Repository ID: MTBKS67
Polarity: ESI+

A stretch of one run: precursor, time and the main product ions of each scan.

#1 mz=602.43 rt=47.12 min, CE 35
Mz 221.21 Int 25
Mz 222.22 Int 12
Mz 301.34 Int 7
Mz 376.39 Int 7
Mz 393.41 Int 8
Mz 394.33 Int 14
Mz 422.35 Int 8
Mz 491.69 Int 6
Mz 492.38 Int 22
Mz 509.32 Int 11
Mz 510.38 Int 36
Mz 566.42 Int 11
Mz 583.79 Int 21
Mz 584.46 Int 100

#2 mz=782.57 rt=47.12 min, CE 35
Mz 317.07 Int 42
Mz 319.23 Int 43
Mz 337.24 Int 46
Mz 383.54 Int 88
Mz 500.17 Int 70
Mz 502.33 Int 80
Mz 519.52 Int 39
Mz 520.44 Int 75
Mz 533.60 Int 45
Mz 571.57 Int 100
Mz 588.99 Int 59
Mz 641.15 Int 40
Mz 642.70 Int 41
Mz 718.66 Int 45

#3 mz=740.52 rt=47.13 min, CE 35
Mz 599.39 Int 100

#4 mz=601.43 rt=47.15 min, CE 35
Mz 203.11 Int 5
Mz 207.27 Int 5
Mz 209.18 Int 8
Mz 221.25 Int 27
Mz 263.10 Int 6
Mz 300.44 Int 7
Mz 301.26 Int 6
Mz 375.30 Int 11
Mz 393.26 Int 14
Mz 421.30 Int 6
Mz 491.35 Int 21
Mz 509.37 Int 32
Mz 565.28 Int 12
Mz 583.35 Int 100

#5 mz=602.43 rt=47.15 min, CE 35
Mz 209.29 Int 6
Mz 221.25 Int 16
Mz 222.22 Int 6
Mz 288.22 Int 5
Mz 376.29 Int 5
Mz 393.29 Int 7
Mz 394.41 Int 7
Mz 491.17 Int 5
Mz 492.48 Int 17
Mz 509.25 Int 6
Mz 510.24 Int 27
Mz 565.99 Int 7
Mz 566.66 Int 6
Mz 584.27 Int 100

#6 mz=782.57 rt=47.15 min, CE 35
Mz 339.03 Int 47
Mz 387.33 Int 40
Mz 456.14 Int 43
Mz 500.32 Int 53
Mz 502.39 Int 47
Mz 518.36 Int 42
Mz 525.29 Int 36
Mz 555.14 Int 57
Mz 571.47 Int 100
Mz 589.25 Int 61
Mz 599.56 Int 42
Mz 641.36 Int 83
Mz 656.77 Int 90
Mz 763.86 Int 38

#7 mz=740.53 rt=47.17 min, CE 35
Mz 599.49 Int 100

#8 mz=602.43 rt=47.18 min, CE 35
Mz 207.21 Int 7
Mz 209.24 Int 6
Mz 221.22 Int 16
Mz 222.29 Int 7
Mz 287.33 Int 9
Mz 301.30 Int 7
Mz 394.25 Int 10
Mz 422.39 Int 6
Mz 491.31 Int 5
Mz 492.42 Int 21
Mz 509.75 Int 17
Mz 510.51 Int 22
Mz 566.42 Int 15
Mz 584.35 Int 100

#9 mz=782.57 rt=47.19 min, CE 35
Mz 335.25 Int 56
Mz 481.43 Int 55
Mz 499.43 Int 49
Mz 502.48 Int 59
Mz 504.32 Int 100
Mz 522.52 Int 69
Mz 553.33 Int 65
Mz 571.40 Int 100
Mz 589.31 Int 82
Mz 589.92 Int 93
Mz 594.51 Int 46
Mz 641.30 Int 89
Mz 707.80 Int 65
Mz 764.60 Int 54

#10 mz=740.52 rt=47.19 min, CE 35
Mz 599.43 Int 100

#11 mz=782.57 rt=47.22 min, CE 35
Mz 311.26 Int 37
Mz 317.33 Int 29
Mz 500.40 Int 100
Mz 502.58 Int 25
Mz 503.54 Int 34
Mz 504.53 Int 49
Mz 518.63 Int 33
Mz 522.20 Int 41
Mz 553.49 Int 58
Mz 555.29 Int 36
Mz 571.35 Int 66
Mz 589.35 Int 37
Mz 641.23 Int 30
Mz 716.99 Int 40

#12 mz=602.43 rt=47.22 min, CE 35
Mz 221.23 Int 14
Mz 222.21 Int 9
Mz 288.34 Int 5
Mz 301.26 Int 6
Mz 302.15 Int 4
Mz 314.52 Int 4
Mz 376.18 Int 7
Mz 393.23 Int 6
Mz 394.38 Int 11
Mz 422.52 Int 4
Mz 492.30 Int 19
Mz 510.31 Int 29
Mz 566.33 Int 12
Mz 584.28 Int 100

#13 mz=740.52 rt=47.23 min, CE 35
Mz 599.34 Int 100

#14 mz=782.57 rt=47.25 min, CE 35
Mz 289.16 Int 19
Mz 317.06 Int 22
Mz 337.32 Int 23
Mz 371.26 Int 20
Mz 500.35 Int 31
Mz 502.34 Int 24
Mz 504.32 Int 40
Mz 522.34 Int 43
Mz 553.26 Int 34
Mz 571.46 Int 36
Mz 589.39 Int 100
Mz 599.48 Int 23
Mz 641.49 Int 42
Mz 764.30 Int 43

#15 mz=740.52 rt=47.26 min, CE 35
Mz 599.36 Int 100

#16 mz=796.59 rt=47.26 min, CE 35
Mz 337.27 Int 6
Mz 339.29 Int 12
Mz 446.35 Int 7
Mz 500.48 Int 9
Mz 504.26 Int 7
Mz 518.35 Int 6
Mz 547.99 Int 10
Mz 560.60 Int 8
Mz 570.20 Int 13
Mz 599.42 Int 18
Mz 616.93 Int 14
Mz 617.61 Int 100
Mz 761.22 Int 6
Mz 778.10 Int 8

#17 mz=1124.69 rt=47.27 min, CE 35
Mz 864.51 Int 2
Mz 995.66 Int 7
Mz 1038.57 Int 4
Mz 1065.88 Int 15
Mz 1066.61 Int 100
Mz 1067.67 Int 3
Mz 1096.76 Int 4
Mz 1106.61 Int 29

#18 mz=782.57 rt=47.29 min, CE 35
Mz 331.07 Int 49
Mz 445.26 Int 28
Mz 499.25 Int 54
Mz 500.31 Int 29
Mz 502.36 Int 31
Mz 522.19 Int 34
Mz 553.80 Int 38
Mz 571.32 Int 56
Mz 589.49 Int 100
Mz 609.25 Int 23
Mz 641.28 Int 74
Mz 684.67 Int 24
Mz 708.07 Int 43
Mz 719.22 Int 32

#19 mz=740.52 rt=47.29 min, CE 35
Mz 599.45 Int 100

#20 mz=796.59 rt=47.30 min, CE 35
Mz 258.24 Int 5
Mz 435.37 Int 9
Mz 491.29 Int 8
Mz 519.32 Int 4
Mz 523.38 Int 5
Mz 540.02 Int 5
Mz 548.08 Int 22
Mz 549.13 Int 7
Mz 570.15 Int 8
Mz 599.29 Int 41
Mz 617.47 Int 100
Mz 655.50 Int 9
Mz 761.11 Int 9
Mz 778.74 Int 32

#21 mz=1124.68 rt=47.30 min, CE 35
Mz 995.50 Int 9
Mz 1038.52 Int 4
Mz 1066.56 Int 100
Mz 1096.69 Int 3
Mz 1106.65 Int 23

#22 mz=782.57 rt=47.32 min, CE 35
Mz 319.37 Int 16
Mz 335.40 Int 55
Mz 337.38 Int 17
Mz 339.66 Int 27
Mz 499.18 Int 15
Mz 500.27 Int 100
Mz 504.29 Int 40
Mz 520.26 Int 32
Mz 522.48 Int 19
Mz 573.04 Int 21
Mz 589.45 Int 73
Mz 641.41 Int 16
Mz 672.34 Int 20
Mz 694.47 Int 17

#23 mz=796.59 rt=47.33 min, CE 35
Mz 334.92 Int 9
Mz 337.39 Int 7
Mz 421.79 Int 7
Mz 518.36 Int 8
Mz 519.42 Int 10
Mz 548.02 Int 27
Mz 576.78 Int 10
Mz 599.48 Int 37
Mz 617.39 Int 100
Mz 628.64 Int 8
Mz 639.57 Int 6
Mz 668.33 Int 10
Mz 761.48 Int 10
Mz 778.62 Int 7

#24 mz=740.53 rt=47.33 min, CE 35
Mz 599.38 Int 100

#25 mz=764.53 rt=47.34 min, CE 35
Mz 309.52 Int 8
Mz 333.23 Int 12
Mz 351.47 Int 7
Mz 475.48 Int 6
Mz 493.00 Int 7
Mz 548.22 Int 10
Mz 567.53 Int 25
Mz 585.44 Int 100
Mz 605.46 Int 6
Mz 623.37 Int 74
Mz 635.08 Int 7
Mz 729.49 Int 8
Mz 746.44 Int 23
Mz 747.59 Int 7

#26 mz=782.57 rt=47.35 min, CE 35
Mz 275.26 Int 31
Mz 319.22 Int 33
Mz 341.52 Int 33
Mz 353.32 Int 38
Mz 409.36 Int 65
Mz 469.09 Int 30
Mz 518.62 Int 100
Mz 543.15 Int 32
Mz 553.46 Int 50
Mz 571.33 Int 89
Mz 589.50 Int 72
Mz 620.39 Int 30
Mz 641.24 Int 37
Mz 764.11 Int 44

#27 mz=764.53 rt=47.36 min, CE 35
Mz 317.35 Int 7
Mz 457.33 Int 12
Mz 475.67 Int 6
Mz 513.42 Int 8
Mz 556.39 Int 6
Mz 557.44 Int 6
Mz 567.38 Int 17
Mz 577.51 Int 6
Mz 585.52 Int 100
Mz 615.66 Int 7
Mz 623.36 Int 71
Mz 721.15 Int 7
Mz 746.59 Int 20
Mz 747.24 Int 11

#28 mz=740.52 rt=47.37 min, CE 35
Mz 599.38 Int 100

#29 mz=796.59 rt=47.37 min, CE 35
Mz 337.44 Int 8
Mz 435.30 Int 5
Mz 475.13 Int 6
Mz 500.29 Int 4
Mz 547.92 Int 6
Mz 556.37 Int 4
Mz 599.43 Int 25
Mz 617.42 Int 100
Mz 708.18 Int 7
Mz 716.48 Int 8
Mz 749.31 Int 5
Mz 760.74 Int 10
Mz 761.51 Int 11
Mz 778.43 Int 14

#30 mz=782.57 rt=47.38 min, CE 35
Mz 317.51 Int 38
Mz 469.12 Int 43
Mz 500.64 Int 55
Mz 502.39 Int 55
Mz 504.21 Int 42
Mz 518.28 Int 100
Mz 571.65 Int 62
Mz 572.63 Int 47
Mz 589.06 Int 100
Mz 589.80 Int 85
Mz 620.22 Int 37
Mz 641.47 Int 66
Mz 643.47 Int 63
Mz 708.74 Int 32

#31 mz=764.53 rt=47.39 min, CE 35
Mz 308.26 Int 4
Mz 335.47 Int 7
Mz 336.48 Int 4
Mz 439.24 Int 8
Mz 453.09 Int 8
Mz 515.54 Int 5
Mz 567.40 Int 20
Mz 585.43 Int 100
Mz 623.37 Int 47
Mz 647.22 Int 6
Mz 655.34 Int 4
Mz 703.09 Int 4
Mz 729.24 Int 7
Mz 746.09 Int 5

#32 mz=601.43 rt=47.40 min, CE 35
Mz 208.70 Int 5
Mz 221.08 Int 32
Mz 247.17 Int 5
Mz 287.33 Int 6
Mz 301.26 Int 5
Mz 311.37 Int 5
Mz 317.25 Int 6
Mz 375.34 Int 9
Mz 393.34 Int 13
Mz 491.32 Int 20
Mz 509.33 Int 37
Mz 527.38 Int 9
Mz 565.46 Int 6
Mz 583.31 Int 100

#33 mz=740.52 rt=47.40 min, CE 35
Mz 599.35 Int 100

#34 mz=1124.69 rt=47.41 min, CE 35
Mz 864.55 Int 2
Mz 995.60 Int 7
Mz 1038.57 Int 5
Mz 1065.83 Int 17
Mz 1066.61 Int 100
Mz 1096.77 Int 3
Mz 1106.04 Int 3
Mz 1106.67 Int 26

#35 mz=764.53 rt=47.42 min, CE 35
Mz 307.18 Int 6
Mz 316.22 Int 5
Mz 341.84 Int 9
Mz 501.42 Int 10
Mz 504.60 Int 8
Mz 531.19 Int 6
Mz 567.45 Int 16
Mz 585.42 Int 100
Mz 613.91 Int 9
Mz 623.34 Int 76
Mz 675.39 Int 6
Mz 705.49 Int 8
Mz 729.01 Int 29
Mz 746.50 Int 14

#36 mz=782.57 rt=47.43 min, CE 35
Mz 337.26 Int 57
Mz 469.41 Int 32
Mz 497.40 Int 30
Mz 499.12 Int 45
Mz 502.46 Int 30
Mz 522.28 Int 43
Mz 553.37 Int 53
Mz 555.13 Int 56
Mz 571.20 Int 68
Mz 589.30 Int 100
Mz 602.47 Int 36
Mz 620.60 Int 37
Mz 640.95 Int 64
Mz 761.14 Int 28

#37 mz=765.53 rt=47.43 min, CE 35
Mz 453.23 Int 11
Mz 462.21 Int 19
Mz 494.31 Int 25
Mz 585.43 Int 43
Mz 586.50 Int 100
Mz 603.45 Int 10
Mz 624.49 Int 58
Mz 647.32 Int 12
Mz 654.38 Int 14
Mz 724.90 Int 9
Mz 735.39 Int 9
Mz 745.52 Int 7
Mz 746.91 Int 29
Mz 748.17 Int 14

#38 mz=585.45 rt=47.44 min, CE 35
Mz 253.26 Int 5
Mz 337.35 Int 6
Mz 355.39 Int 5
Mz 461.28 Int 11
Mz 473.31 Int 6
Mz 475.41 Int 22
Mz 487.34 Int 10
Mz 489.48 Int 5
Mz 493.43 Int 51
Mz 501.49 Int 9
Mz 511.47 Int 21
Mz 515.41 Int 8
Mz 529.44 Int 8
Mz 567.35 Int 100

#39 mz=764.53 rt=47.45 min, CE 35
Mz 307.32 Int 5
Mz 337.20 Int 4
Mz 457.65 Int 8
Mz 548.85 Int 5
Mz 567.37 Int 17
Mz 585.35 Int 100
Mz 590.41 Int 5
Mz 613.19 Int 4
Mz 623.41 Int 30
Mz 706.19 Int 8
Mz 728.95 Int 8
Mz 729.68 Int 7
Mz 731.44 Int 4
Mz 746.78 Int 9

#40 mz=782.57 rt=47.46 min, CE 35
Mz 337.31 Int 61
Mz 469.26 Int 95
Mz 500.40 Int 84
Mz 502.12 Int 47
Mz 503.71 Int 46
Mz 518.27 Int 52
Mz 553.12 Int 51
Mz 555.12 Int 100
Mz 571.22 Int 51
Mz 588.79 Int 54
Mz 589.48 Int 79
Mz 620.46 Int 57
Mz 641.34 Int 58
Mz 642.99 Int 51

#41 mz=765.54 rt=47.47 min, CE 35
Mz 307.48 Int 9
Mz 457.20 Int 8
Mz 500.25 Int 11
Mz 532.65 Int 9
Mz 568.32 Int 25
Mz 585.38 Int 43
Mz 586.36 Int 100
Mz 623.79 Int 14
Mz 624.47 Int 32
Mz 679.42 Int 8
Mz 719.17 Int 12
Mz 722.14 Int 9
Mz 730.44 Int 20
Mz 747.55 Int 9

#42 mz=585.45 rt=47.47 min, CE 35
Mz 327.28 Int 6
Mz 335.26 Int 6
Mz 461.37 Int 7
Mz 473.44 Int 7
Mz 475.37 Int 23
Mz 487.40 Int 10
Mz 493.47 Int 50
Mz 501.41 Int 8
Mz 511.39 Int 24
Mz 515.41 Int 9
Mz 529.52 Int 8
Mz 531.47 Int 6
Mz 549.39 Int 7
Mz 567.34 Int 100

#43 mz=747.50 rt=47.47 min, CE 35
Mz 277.02 Int 12
Mz 451.34 Int 9
Mz 567.44 Int 12
Mz 583.36 Int 10
Mz 585.38 Int 100
Mz 605.95 Int 23
Mz 606.59 Int 9
Mz 608.48 Int 12
Mz 625.05 Int 16
Mz 693.65 Int 19
Mz 711.35 Int 13
Mz 728.88 Int 26
Mz 729.56 Int 25
Mz 730.25 Int 10

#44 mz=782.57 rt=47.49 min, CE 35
Mz 289.45 Int 26
Mz 413.11 Int 28
Mz 477.41 Int 36
Mz 498.87 Int 57
Mz 499.70 Int 40
Mz 500.60 Int 52
Mz 504.28 Int 94
Mz 522.35 Int 26
Mz 553.33 Int 62
Mz 555.12 Int 28
Mz 571.61 Int 51
Mz 589.34 Int 100
Mz 641.41 Int 51
Mz 706.40 Int 30

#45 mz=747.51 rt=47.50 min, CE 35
Mz 377.22 Int 10
Mz 520.44 Int 11
Mz 537.64 Int 13
Mz 548.15 Int 30
Mz 585.47 Int 100
Mz 607.32 Int 9
Mz 618.46 Int 8
Mz 651.55 Int 10
Mz 675.74 Int 8
Mz 684.59 Int 8
Mz 691.61 Int 11
Mz 711.48 Int 24
Mz 729.52 Int 28
Mz 747.39 Int 11

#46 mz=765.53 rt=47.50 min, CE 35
Mz 289.26 Int 5
Mz 307.40 Int 12
Mz 429.37 Int 6
Mz 494.56 Int 15
Mz 501.36 Int 5
Mz 528.63 Int 5
Mz 568.44 Int 8
Mz 585.35 Int 29
Mz 586.46 Int 100
Mz 623.55 Int 12
Mz 624.41 Int 24
Mz 730.10 Int 5
Mz 733.29 Int 7
Mz 747.47 Int 5

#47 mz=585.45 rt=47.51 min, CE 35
Mz 241.28 Int 7
Mz 309.46 Int 6
Mz 335.33 Int 6
Mz 337.32 Int 9
Mz 461.34 Int 8
Mz 475.43 Int 20
Mz 487.51 Int 7
Mz 493.37 Int 57
Mz 501.44 Int 10
Mz 511.35 Int 23
Mz 515.30 Int 6
Mz 529.32 Int 7
Mz 549.53 Int 7
Mz 567.46 Int 100

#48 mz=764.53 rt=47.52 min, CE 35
Mz 307.05 Int 4
Mz 309.37 Int 2
Mz 333.33 Int 3
Mz 335.22 Int 8
Mz 475.54 Int 2
Mz 477.47 Int 3
Mz 493.39 Int 5
Mz 511.59 Int 3
Mz 515.48 Int 3
Mz 567.47 Int 20
Mz 585.49 Int 100
Mz 623.47 Int 26
Mz 729.50 Int 4
Mz 747.24 Int 3

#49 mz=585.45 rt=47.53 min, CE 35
Mz 335.25 Int 6
Mz 337.19 Int 10
Mz 395.35 Int 7
Mz 461.39 Int 8
Mz 473.35 Int 7
Mz 475.37 Int 24
Mz 487.41 Int 6
Mz 489.37 Int 6
Mz 493.41 Int 58
Mz 511.47 Int 22
Mz 515.42 Int 7
Mz 529.32 Int 7
Mz 549.43 Int 8
Mz 567.46 Int 100

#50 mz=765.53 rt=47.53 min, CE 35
Mz 335.31 Int 13
Mz 544.50 Int 8
Mz 553.53 Int 7
Mz 567.42 Int 22
Mz 568.42 Int 9
Mz 585.35 Int 96
Mz 586.35 Int 100
Mz 623.24 Int 10
Mz 624.33 Int 11
Mz 719.28 Int 13
Mz 729.21 Int 16
Mz 730.44 Int 6
Mz 746.58 Int 8
Mz 747.45 Int 6

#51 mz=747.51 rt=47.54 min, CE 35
Mz 281.23 Int 5
Mz 377.40 Int 7
Mz 423.31 Int 6
Mz 493.48 Int 8
Mz 555.21 Int 6
Mz 585.41 Int 100
Mz 601.25 Int 7
Mz 605.90 Int 9
Mz 617.45 Int 6
Mz 623.43 Int 5
Mz 633.40 Int 5
Mz 693.42 Int 14
Mz 711.33 Int 19
Mz 729.10 Int 18

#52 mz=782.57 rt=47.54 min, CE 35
Mz 331.31 Int 55
Mz 341.39 Int 34
Mz 407.61 Int 27
Mz 428.29 Int 27
Mz 438.16 Int 24
Mz 497.12 Int 41
Mz 499.29 Int 29
Mz 500.46 Int 60
Mz 504.59 Int 36
Mz 518.28 Int 100
Mz 525.16 Int 43
Mz 555.46 Int 32
Mz 571.56 Int 41
Mz 589.30 Int 70

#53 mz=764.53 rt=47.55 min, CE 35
Mz 335.31 Int 7
Mz 369.48 Int 2
Mz 461.20 Int 5
Mz 472.83 Int 3
Mz 475.45 Int 3
Mz 493.43 Int 4
Mz 501.09 Int 2
Mz 511.60 Int 4
Mz 515.54 Int 3
Mz 567.26 Int 18
Mz 585.40 Int 100
Mz 623.39 Int 11
Mz 729.21 Int 11
Mz 747.23 Int 5

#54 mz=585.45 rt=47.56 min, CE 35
Mz 309.32 Int 8
Mz 337.29 Int 7
Mz 351.43 Int 7
Mz 395.28 Int 7
Mz 461.26 Int 10
Mz 473.41 Int 7
Mz 475.36 Int 20
Mz 487.41 Int 13
Mz 493.46 Int 62
Mz 501.41 Int 9
Mz 511.41 Int 27
Mz 529.46 Int 9
Mz 549.50 Int 8
Mz 567.41 Int 100

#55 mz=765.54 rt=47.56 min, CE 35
Mz 335.35 Int 15
Mz 389.47 Int 5
Mz 514.92 Int 6
Mz 549.40 Int 5
Mz 567.35 Int 17
Mz 568.43 Int 19
Mz 585.41 Int 100
Mz 586.44 Int 74
Mz 623.84 Int 15
Mz 624.57 Int 15
Mz 719.25 Int 7
Mz 729.29 Int 21
Mz 730.20 Int 5
Mz 746.83 Int 5

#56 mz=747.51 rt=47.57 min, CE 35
Mz 404.89 Int 13
Mz 557.62 Int 13
Mz 567.78 Int 13
Mz 583.37 Int 11
Mz 585.44 Int 100
Mz 596.15 Int 9
Mz 606.52 Int 11
Mz 608.82 Int 12
Mz 621.74 Int 9
Mz 669.40 Int 12
Mz 675.58 Int 19
Mz 693.26 Int 19
Mz 711.36 Int 18
Mz 729.33 Int 51

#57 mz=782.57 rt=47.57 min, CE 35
Mz 335.15 Int 78
Mz 337.18 Int 34
Mz 392.96 Int 46
Mz 420.99 Int 39
Mz 469.20 Int 68
Mz 497.07 Int 40
Mz 504.02 Int 72
Mz 522.43 Int 49
Mz 553.16 Int 97
Mz 554.70 Int 100
Mz 571.59 Int 42
Mz 589.42 Int 41
Mz 723.53 Int 41
Mz 764.32 Int 40

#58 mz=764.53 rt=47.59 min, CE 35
Mz 307.22 Int 5
Mz 335.32 Int 4
Mz 337.33 Int 3
Mz 461.41 Int 3
Mz 463.34 Int 3
Mz 475.14 Int 3
Mz 487.40 Int 4
Mz 493.40 Int 4
Mz 515.47 Int 3
Mz 567.32 Int 14
Mz 585.46 Int 100
Mz 623.25 Int 21
Mz 728.68 Int 4
Mz 729.45 Int 9

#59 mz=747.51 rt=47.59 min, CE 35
Mz 309.18 Int 6
Mz 323.40 Int 6
Mz 345.18 Int 5
Mz 567.62 Int 10
Mz 585.48 Int 100
Mz 602.27 Int 5
Mz 606.38 Int 8
Mz 651.65 Int 6
Mz 675.61 Int 5
Mz 687.27 Int 7
Mz 693.37 Int 12
Mz 711.42 Int 20
Mz 725.25 Int 6
Mz 729.41 Int 37

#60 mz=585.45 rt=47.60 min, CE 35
Mz 241.21 Int 6
Mz 337.39 Int 5
Mz 341.43 Int 6
Mz 461.26 Int 8
Mz 473.39 Int 5
Mz 475.49 Int 19
Mz 487.42 Int 8
Mz 493.38 Int 47
Mz 501.44 Int 9
Mz 511.36 Int 19
Mz 515.57 Int 6
Mz 529.35 Int 7
Mz 549.32 Int 11
Mz 567.43 Int 100
